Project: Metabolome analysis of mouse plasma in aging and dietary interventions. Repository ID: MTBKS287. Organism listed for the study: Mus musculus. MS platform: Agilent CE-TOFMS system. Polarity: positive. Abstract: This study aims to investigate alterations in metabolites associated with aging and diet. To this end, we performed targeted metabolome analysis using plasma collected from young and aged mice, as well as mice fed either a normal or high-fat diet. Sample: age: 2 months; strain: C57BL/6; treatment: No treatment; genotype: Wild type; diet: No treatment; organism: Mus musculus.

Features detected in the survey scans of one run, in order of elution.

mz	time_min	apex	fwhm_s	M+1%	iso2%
297.246	50.80	2.5e3	21	-	-
87.080	50.81	2.8e3	66	-	-
66.917	50.83	3.4e3	7	-	-
66.230	50.84	8.0e3	7	-	-
116.986	50.84	5.7e3	7	-	-
66.564	50.84	5.0e3	5	-	-
162.996	50.84	4.4e3	11	-	-
64.019	50.84	2.9e3	5	-	-
67.352	50.84	2.7e3	4	-	-
297.239	50.86	3.2e3	46	-	-
165.014	50.87	2.7e3	33	-	-
153.031	50.89	7.1e3	9	-	-
83.150	50.89	3.0e3	20	-	-
67.238	50.90	2.9e3	5	-	-
64.979	50.90	2.7e3	6	-	-
97.216	50.91	2.6e3	7	-	-
66.648	50.93	4.7e3	5	-	-
66.823	50.94	3.8e3	5	-	-
64.016	50.94	3.8e3	7	-	-
153.035	50.95	7.0e3	9	-	-
164.985	50.95	2.5e3	33	-	-
66.710	50.96	4.1e3	9	-	-
107.073	50.96	3.8e3	17	-	-
66.559	50.97	5.0e3	7	-	-
66.024	50.99	8.9e3	8	-	-
107.069	51.00	4.1e3	7	-	-
66.922	51.00	3.3e3	6	-	-
64.020	51.00	2.9e3	5	-	-
425.220	51.03	6.4e3	10	-	-
66.371	51.03	6.3e3	5	-	-
135.023	51.06	3.5e3	7	-	-
66.681	51.09	4.3e3	6	-	-
107.069	51.09	3.9e3	5	-	-
66.945	51.14	3.3e3	7	-	-
135.027	51.14	3.2e3	28	-	-
195.116	51.17	6.6e3	27	-	-
116.991	51.17	6.1e3	7	-	-
66.860	51.17	3.6e3	5	-	-
66.700	51.18	4.3e3	4	-	-
162.991	51.19	5.0e3	67	-	-
